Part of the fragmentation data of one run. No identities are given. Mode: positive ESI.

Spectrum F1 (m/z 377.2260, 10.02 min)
99.104 20; 100.995 25; 113.071 19;
114.031 8; 115.061 16; 117.114 7;
123.022 19; 137.162 8; 139.128 7;
140.971 9; 151.064 8; 157.119 22;
179.113 24; 248.192 17; 251.171 21;
262.263 8; 276.216 7; 279.347 7;
290.253 15; 293.175 15; 315.232 10;
318.124 14; 320.287 17; 343.142 23;
350.313 11; 360.296 100; 361.281 63;
369.069 15

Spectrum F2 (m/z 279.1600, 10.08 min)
95.073 5; 109.112 5; 123.090 10;
125.049 4; 135.030 3; 137.091 8;
149.041 21; 151.164 5; 163.113 3;
165.130 6; 167.023 6; 169.044 3;
177.165 4; 179.171 6; 181.188 4;
191.178 4; 195.034 8; 205.020 100;
209.191 5; 219.176 13; 221.254 6;
223.218 9; 233.195 6; 237.265 4;
243.188 19; 251.188 3; 261.194 64;
262.141 3

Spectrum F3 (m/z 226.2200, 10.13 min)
100.089 12; 122.061 3; 123.097 4;
133.119 4; 140.167 3; 141.075 9;
141.979 3; 149.136 3; 150.066 8;
152.127 2; 166.025 35; 167.081 70;
168.037 4; 169.001 2; 170.196 2;
173.093 25; 180.125 3; 184.083 3;
190.245 3; 191.113 25; 192.147 2;
208.122 100; 209.114 51; 209.780 3

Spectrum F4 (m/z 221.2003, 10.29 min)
111.091 3; 121.080 4; 123.106 7;
125.078 3; 133.065 5; 136.138 6;
137.109 7; 138.139 4; 143.162 3;
146.995 6; 149.057 3; 151.113 7;
155.118 2; 157.044 2; 161.097 19;
161.989 3; 165.112 16; 175.148 11;
177.214 5; 178.941 34; 179.901 5;
185.169 2; 193.205 8; 203.204 100;
204.204 19

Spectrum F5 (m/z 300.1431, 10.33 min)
106.110 2; 156.094 2; 168.110 3;
174.178 3; 177.125 6; 187.068 6;
191.229 2; 215.265 3; 225.039 3;
229.239 2; 237.209 4; 240.061 9;
241.053 6; 242.202 5; 245.117 2;
254.204 11; 255.161 7; 258.243 11;
264.293 7; 268.220 3; 269.247 2;
282.208 32; 283.159 100

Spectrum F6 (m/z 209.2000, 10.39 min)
97.058 6; 108.940 6; 113.030 3;
121.128 5; 123.128 7; 124.146 3;
125.054 2; 135.048 7; 137.114 3;
139.084 12; 147.065 3; 148.994 29;
151.076 19; 152.130 10; 153.063 3;
163.140 7; 165.086 4; 167.060 35;
173.213 3; 181.154 11; 191.087 100;
192.232 4

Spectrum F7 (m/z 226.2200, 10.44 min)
59.073 4; 85.114 2; 100.114 32;
122.098 3; 122.985 7; 124.147 5;
128.131 2; 137.025 3; 139.085 3;
139.971 4; 141.105 16; 150.168 24;
155.163 3; 162.172 3; 164.181 2;
166.159 66; 167.150 100; 168.136 10;
169.221 6; 180.161 5; 184.123 9;
191.239 6; 197.167 2; 198.109 8;
208.091 56; 209.219 30

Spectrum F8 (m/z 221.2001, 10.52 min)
109.032 5; 110.890 3; 113.001 13;
123.029 5; 125.044 8; 132.967 9;
149.033 7; 151.061 6; 155.101 3;
161.014 24; 163.066 17; 163.977 8;
165.098 7; 175.165 13; 177.109 6;
179.101 22; 185.151 10; 193.102 23;
203.046 100

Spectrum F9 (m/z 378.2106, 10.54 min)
94.982 24; 97.110 18; 99.025 32;
111.108 22; 113.047 25; 114.085 32;
115.129 30; 123.120 24; 131.054 9;
141.099 9; 157.131 33; 169.117 17;
177.826 11; 178.959 13; 192.195 9;
248.258 21; 290.254 14; 293.093 18;
318.259 34; 332.925 10; 333.943 13;
342.312 19; 343.314 14; 355.212 12;
359.318 18; 360.282 100; 361.213 65;
361.864 11

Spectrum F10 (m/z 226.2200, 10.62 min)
100.067 35; 108.011 3; 109.084 5;
126.112 2; 128.162 2; 140.072 4;
141.116 20; 142.062 6; 166.051 56;
167.136 100; 167.993 8; 180.196 6;
182.083 2; 184.183 5; 198.122 3;
208.198 38; 209.205 24

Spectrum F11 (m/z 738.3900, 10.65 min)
195.070 14; 410.281 15; 439.318 23;
465.451 14; 520.276 19; 521.271 16;
537.312 13; 548.240 23; 549.320 13;
602.718 18; 637.860 22; 640.322 14;
649.300 22; 653.299 81; 654.142 31;
657.345 26; 675.273 31; 678.195 100;
679.476 28; 681.147 30; 700.314 22;
702.313 19; 703.256 37; 707.565 17;
710.055 15; 720.395 69; 721.549 69;
729.568 24

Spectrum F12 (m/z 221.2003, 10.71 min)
107.063 2; 113.102 3; 121.112 3;
123.031 4; 125.151 10; 133.025 5;
147.150 8; 151.129 6; 162.168 2;
163.084 12; 165.129 11; 175.135 25;
177.168 6; 179.190 19; 193.140 11;
203.179 100; 203.896 6

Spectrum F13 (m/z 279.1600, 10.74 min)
109.122 5; 123.106 7; 137.081 5;
148.989 35; 151.165 6; 153.116 3;
165.144 6; 167.040 12; 169.085 5;
173.172 4; 177.180 6; 181.186 5;
187.204 3; 191.155 7; 195.179 8;
203.084 3; 205.168 100; 209.220 11;
219.192 20; 221.140 5; 223.170 5;
233.249 5; 235.155 3; 237.287 5;
243.288 18; 247.290 4; 251.149 3;
261.198 72

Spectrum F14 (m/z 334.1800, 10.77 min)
97.084 11; 99.099 5; 101.074 15;
108.998 8; 111.087 5; 113.068 7;
115.045 9; 123.025 7; 137.121 5;
148.986 10; 157.119 6; 167.161 6;
171.052 9; 184.121 6; 187.084 4;
210.216 6; 224.262 6; 236.267 4;
250.313 6; 252.118 10; 257.226 5;
264.283 4; 267.185 5; 275.145 5;
278.318 7; 299.273 22; 316.390 11;
317.288 100

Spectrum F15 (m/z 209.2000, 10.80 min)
83.050 4; 95.117 3; 113.051 8;
121.028 6; 133.055 12; 135.045 6;
136.018 3; 137.040 4; 147.178 2;
149.113 40; 151.059 10; 152.031 14;
153.123 8; 163.128 12; 166.988 51;
177.224 6; 181.011 23; 182.135 14;
191.132 100; 192.181 8

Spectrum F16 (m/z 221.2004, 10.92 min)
93.032 2; 95.078 6; 99.107 6;
109.005 4; 111.074 9; 116.987 2;
123.148 8; 125.034 8; 133.077 11;
137.124 8; 139.062 3; 149.148 7;
150.089 3; 151.160 10; 161.016 31;
165.191 12; 175.193 40; 177.118 7;
179.186 23; 180.060 3; 193.148 9;
203.167 100; 204.147 12; 212.092 5

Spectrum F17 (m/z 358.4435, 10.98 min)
97.098 4; 123.023 4; 136.841 4;
169.020 7; 181.078 4; 183.037 6;
224.124 5; 226.058 4; 238.191 4;
241.145 5; 255.123 5; 271.146 8;
281.197 10; 283.274 6; 284.278 5;
295.206 10; 298.143 14; 299.345 4;
312.258 5; 313.236 13; 314.248 4;
322.346 9; 323.211 15; 327.225 4;
330.159 4; 339.341 8; 340.235 44;
341.117 100

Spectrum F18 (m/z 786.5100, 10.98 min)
107.966 29; 111.958 5; 121.148 5;
184.073 100; 277.714 5; 282.918 5;
311.295 17; 369.759 6; 480.524 6;
486.261 19; 700.922 22; 701.927 7;
731.126 6

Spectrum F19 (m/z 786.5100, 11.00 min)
184.093 45; 311.299 19; 353.155 7;
363.381 18; 364.425 15; 467.328 11;
486.345 8; 504.285 8; 515.222 8;
568.308 12; 700.933 100; 701.966 21;
704.117 26; 705.011 75; 710.605 8;
718.890 7; 726.471 27; 727.413 14;
728.412 42; 742.449 8; 743.337 8;
750.548 15; 751.496 8; 752.401 7;
756.711 8; 768.413 58; 769.540 29;
770.287 7

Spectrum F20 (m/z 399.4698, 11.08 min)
180.999 2; 195.121 3; 199.022 12;
209.129 2; 255.188 5; 267.268 8;
269.165 4; 281.220 2; 285.325 2;
299.156 100; 300.206 2; 311.214 7;
321.263 2; 325.128 4; 337.224 3;
339.179 7; 341.313 5; 353.328 10;
363.260 5; 381.238 32; 382.255 5

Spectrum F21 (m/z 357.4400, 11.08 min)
356.432 13; 357.146 11; 357.288 1;
357.329 1; 357.350 1; 357.438 100

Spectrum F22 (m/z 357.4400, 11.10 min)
97.090 8; 113.032 12; 123.026 12;
125.059 6; 155.157 7; 169.077 19;
181.050 12; 183.076 8; 191.148 6;
197.068 11; 208.939 16; 211.120 13;
213.188 7; 225.050 10; 227.188 7;
253.073 9; 265.212 10; 269.103 28;
283.100 30; 295.116 8; 296.223 10;
297.192 33; 299.181 14; 311.182 36;
321.280 26; 325.189 13; 339.172 100;
340.109 18

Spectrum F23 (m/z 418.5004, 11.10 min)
357.438 7; 358.444 100; 375.448 3;
376.455 37; 377.458 7

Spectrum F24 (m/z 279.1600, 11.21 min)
81.059 7; 95.071 7; 109.097 5;
123.108 13; 137.016 14; 148.979 39;
151.121 8; 161.071 6; 163.092 5;
165.119 9; 166.938 54; 169.010 5;
173.088 5; 177.085 4; 179.061 10;
181.122 6; 191.095 10; 195.062 9;
201.150 4; 204.981 100; 209.179 12;
219.073 18; 221.192 5; 223.186 8;
233.044 10; 237.173 5; 243.173 36;
261.224 89

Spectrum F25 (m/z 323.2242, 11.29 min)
109.106 5; 123.035 10; 137.074 6;
165.133 4; 169.063 6; 179.074 6;
182.139 6; 183.116 4; 191.214 5;
193.168 5; 199.200 4; 209.142 17;
223.179 9; 235.226 14; 237.284 4;
245.121 5; 249.142 5; 263.150 33;
265.096 23; 277.179 16; 279.252 5;
281.233 6; 287.297 10; 291.133 4;
295.316 4; 304.313 11; 305.195 100;
306.212 6

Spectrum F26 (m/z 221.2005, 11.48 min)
95.015 3; 97.074 4; 105.047 5;
109.048 7; 111.024 3; 113.079 9;
122.881 2; 125.002 3; 133.027 3;
136.001 5; 137.091 3; 143.030 5;
151.050 5; 155.105 3; 161.048 37;
162.059 4; 163.056 14; 164.979 11;
175.109 28; 177.034 7; 179.056 15;
185.184 3; 189.060 2; 193.140 13;
203.054 100; 204.024 7; 206.146 4;
212.125 6

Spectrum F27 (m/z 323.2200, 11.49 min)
168.174 1; 179.106 1; 209.078 2;
235.130 1; 263.125 1; 305.135 1;
305.174 1; 323.224 100

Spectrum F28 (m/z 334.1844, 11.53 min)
97.080 38; 99.053 21; 100.993 36;
109.100 21; 111.108 14; 113.042 26;
114.977 23; 123.026 14; 130.971 8;
137.103 9; 138.998 9; 140.970 15;
148.947 27; 155.085 17; 157.018 14;
167.014 19; 168.973 30; 171.081 39;
204.096 13; 238.246 8; 257.156 7;
267.148 9; 274.206 8; 278.274 8;
289.089 9; 299.035 37; 316.221 34;
317.117 100

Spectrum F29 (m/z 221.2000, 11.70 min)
95.072 2; 109.089 4; 113.121 5;
121.046 2; 125.053 10; 133.033 5;
136.074 5; 137.116 4; 149.040 4;
150.102 3; 159.192 3; 161.138 21;
162.018 3; 163.079 13; 175.085 18;
177.172 6; 179.068 14; 189.101 7;
193.158 12; 203.172 100; 203.989 4

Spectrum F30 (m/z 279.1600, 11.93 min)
81.077 8; 109.074 6; 111.118 3;
123.100 8; 137.012 11; 148.934 32;
151.086 7; 159.124 4; 161.145 5;
163.197 3; 165.170 5; 166.977 35;
177.095 4; 181.234 5; 187.178 3;
191.107 6; 193.151 5; 195.240 7;
204.995 100; 209.196 7; 215.116 5;
219.162 12; 221.227 6; 223.177 25;
233.207 6; 237.061 6; 243.197 19;
261.190 68

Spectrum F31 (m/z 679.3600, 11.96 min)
184.054 8; 267.198 13; 281.206 6;
359.121 6; 365.204 6; 381.132 7;
399.162 14; 449.108 7; 463.214 6;
492.916 7; 517.328 10; 521.357 6;
529.531 7; 549.569 17; 561.485 7;
591.309 20; 594.327 9; 605.608 10;
608.503 6; 619.130 33; 620.168 9;
621.405 14; 633.480 10; 643.443 9;
647.388 7; 661.462 76; 662.457 100;
679.361 58

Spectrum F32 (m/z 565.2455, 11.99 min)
215.129 4; 241.182 4; 271.226 10;
279.124 6; 335.153 17; 453.153 8;
509.210 100

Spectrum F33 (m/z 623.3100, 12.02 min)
147.117 2; 148.120 1; 189.163 1;
190.167 1; 239.046 1; 244.997 2;
295.108 1; 296.112 1; 297.114 1;
321.027 1; 377.090 1; 378.093 2;
379.095 1; 433.153 7; 434.156 15;
435.158 12; 567.248 1; 623.315 100

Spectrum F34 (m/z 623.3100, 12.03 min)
215.094 3; 216.068 2; 241.158 5;
242.162 5; 243.169 4; 271.156 6;
272.179 9; 273.184 6; 279.071 3;
280.081 4; 335.129 7; 336.156 11;
337.240 8; 433.173 5; 434.140 10;
435.157 6; 454.201 3; 455.150 3;
509.264 3; 510.194 15; 511.170 33;
565.423 2; 566.293 28; 567.265 100

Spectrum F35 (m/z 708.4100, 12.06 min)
309.271 13; 334.237 12; 345.293 20;
529.480 16; 547.908 23; 560.455 14;
583.204 12; 588.558 16; 594.469 22;
604.630 12; 621.420 54; 623.323 100;
624.044 13; 626.599 14; 627.338 12;
634.488 12; 645.244 14; 648.229 52;
649.187 33; 650.897 41; 663.182 20;
664.325 39; 672.030 15; 672.775 33;
676.549 17; 690.038 87; 690.659 56;
691.530 71

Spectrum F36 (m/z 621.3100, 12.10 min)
215.124 4; 241.204 8; 271.207 14;
279.113 6; 335.186 19; 433.204 9;
453.240 4; 509.222 41; 565.278 100

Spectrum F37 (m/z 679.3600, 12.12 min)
184.070 10; 221.105 8; 340.024 8;
363.307 7; 399.296 7; 421.210 6;
431.316 7; 465.215 8; 505.291 11;
531.128 10; 547.373 8; 549.352 30;
577.390 6; 579.380 9; 591.385 9;
594.189 21; 605.511 15; 617.136 13;
619.354 41; 620.659 19; 621.505 22;
624.120 6; 633.542 9; 635.303 7;
643.451 14; 647.505 10; 661.388 90;
662.446 100

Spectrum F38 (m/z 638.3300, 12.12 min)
90.964 4; 133.086 7; 146.074 4;
170.892 4; 177.111 4; 181.845 4;
241.202 4; 346.138 4; 393.084 5;
517.437 4; 526.183 19; 581.242 12;
582.244 100; 614.596 4

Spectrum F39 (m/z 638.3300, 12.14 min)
283.285 4; 319.104 4; 399.471 4;
479.352 4; 496.051 4; 504.067 9;
524.509 7; 526.357 7; 529.036 3;
553.389 13; 562.381 10; 575.330 5;
576.410 3; 578.268 16; 579.133 10;
580.300 8; 581.315 18; 582.371 100;
585.735 6; 594.251 4; 603.607 5;
606.793 8; 608.413 6; 611.706 5;
619.558 6; 620.576 35; 621.493 23;
629.727 56

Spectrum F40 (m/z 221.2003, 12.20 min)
72.087 3; 97.074 3; 109.069 4;
113.111 3; 123.046 7; 125.006 9;
133.083 8; 137.135 9; 147.079 3;
149.143 7; 151.084 3; 155.123 4;
159.103 7; 161.108 17; 163.071 18;
165.045 9; 175.153 31; 177.161 8;
179.095 13; 189.081 4; 193.064 7;
203.109 100; 204.007 4

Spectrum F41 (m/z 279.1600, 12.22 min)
81.076 4; 95.125 5; 109.105 6;
123.045 12; 137.108 10; 148.904 27;
151.008 6; 163.046 6; 165.141 6;
166.964 21; 173.102 3; 177.066 8;
181.091 6; 187.222 3; 191.130 5;
195.124 12; 201.141 4; 204.993 100;
209.159 10; 219.086 12; 221.135 7;
223.155 11; 233.160 7; 235.145 4;
237.132 8; 243.158 30; 251.165 4;
261.111 76

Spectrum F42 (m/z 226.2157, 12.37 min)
86.075 26; 99.062 3; 109.077 5;
122.110 7; 123.030 8; 125.133 2;
126.052 3; 127.140 3; 136.165 5;
141.099 24; 150.188 16; 152.082 4;
155.120 5; 165.992 54; 167.155 100;
168.174 5; 180.117 10; 184.081 6;
185.023 4; 193.199 2; 194.143 6;
198.194 3; 208.125 38; 209.140 11

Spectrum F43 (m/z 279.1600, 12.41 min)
95.079 6; 109.082 9; 123.063 9;
135.081 3; 137.069 13; 148.927 29;
151.085 16; 159.175 3; 161.124 5;
163.200 5; 165.120 11; 167.001 18;
173.193 5; 177.099 6; 179.156 8;
181.136 8; 187.160 4; 191.145 9;
195.106 12; 205.046 100; 209.146 12;
219.096 12; 221.244 6; 223.069 12;
233.173 6; 237.242 7; 243.190 31;
261.172 66

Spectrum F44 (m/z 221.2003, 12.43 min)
108.943 4; 113.128 6; 119.042 5;
121.022 4; 123.073 6; 124.108 4;
125.038 4; 133.097 3; 135.152 5;
137.090 3; 139.057 3; 141.187 3;
149.183 3; 151.161 9; 152.966 5;
157.112 5; 161.074 21; 162.068 3;
163.132 17; 175.074 30; 177.040 5;
179.081 11; 181.095 3; 185.120 5;
188.089 3; 193.177 16; 203.130 100;
204.084 6

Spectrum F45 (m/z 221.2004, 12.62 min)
95.084 2; 108.888 7; 111.008 4;
112.963 5; 121.099 2; 123.095 15;
124.028 3; 125.005 6; 127.054 5;
133.026 7; 135.056 2; 143.100 7;
147.092 8; 151.058 6; 158.962 3;
161.092 14; 163.080 36; 164.946 11;
175.037 36; 177.184 8; 179.158 27;
193.217 20; 203.099 100; 205.168 2

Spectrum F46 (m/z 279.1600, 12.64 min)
95.094 5; 109.103 4; 123.092 7;
135.011 3; 137.065 10; 146.985 2;
148.975 24; 151.038 7; 153.055 2;
161.033 3; 163.207 2; 165.100 4;
166.960 18; 169.071 2; 177.073 4;
179.166 6; 181.059 3; 183.091 3;
191.138 4; 194.942 7; 205.004 100;
209.249 3; 219.188 9; 221.039 7;
223.179 7; 233.150 7; 243.262 17;
261.171 57

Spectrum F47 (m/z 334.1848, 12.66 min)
97.051 45; 99.120 22; 101.022 50;
109.107 22; 111.016 18; 113.063 37;
115.029 28; 123.029 13; 127.106 14;
131.017 19; 141.075 9; 149.039 31;
155.082 10; 156.975 17; 167.082 21;
169.029 27; 170.957 50; 187.126 14;
204.144 15; 242.974 8; 257.139 17;
267.180 7; 271.149 11; 274.168 14;
275.071 9; 299.074 15; 315.989 69;
317.238 100

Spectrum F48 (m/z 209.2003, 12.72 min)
100.114 6; 110.988 2; 113.003 6;
121.074 5; 123.042 7; 134.996 7;
137.105 4; 138.963 7; 149.004 45;
151.106 16; 163.129 6; 163.964 3;
165.120 4; 166.969 35; 173.159 5;
181.142 8; 182.228 11; 191.031 100

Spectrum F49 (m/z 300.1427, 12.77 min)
123.101 5; 172.190 3; 180.979 2;
189.227 3; 200.127 4; 201.098 2;
222.160 4; 225.179 2; 238.286 4;
240.298 13; 241.138 3; 243.182 3;
253.238 2; 255.303 3; 258.130 4;
264.324 4; 282.249 43; 283.235 100

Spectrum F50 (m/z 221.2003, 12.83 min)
108.967 5; 111.094 9; 119.057 6;
121.132 10; 124.984 4; 127.072 2;
133.077 6; 136.158 2; 147.030 12;
151.164 3; 161.135 21; 162.016 3;
163.093 23; 164.009 3; 165.164 18;
175.167 36; 177.162 5; 179.179 14;
185.149 5; 189.197 3; 193.072 29;
203.093 100; 204.008 4

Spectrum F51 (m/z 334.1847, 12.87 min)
96.989 39; 99.065 22; 101.068 36;
109.020 24; 110.995 27; 113.045 32;
115.064 23; 123.024 16; 130.925 9;
137.091 12; 139.094 11; 140.960 13;
148.962 43; 156.958 19; 167.052 26;
168.964 33; 171.093 44; 204.064 20;
242.903 11; 249.003 14; 257.094 15;
267.201 10; 271.168 12; 288.307 10;
289.194 8; 299.029 24; 316.094 51;
317.189 100

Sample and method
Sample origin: Homo sapiens
Acquired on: LTQ Velos ETD
Sample: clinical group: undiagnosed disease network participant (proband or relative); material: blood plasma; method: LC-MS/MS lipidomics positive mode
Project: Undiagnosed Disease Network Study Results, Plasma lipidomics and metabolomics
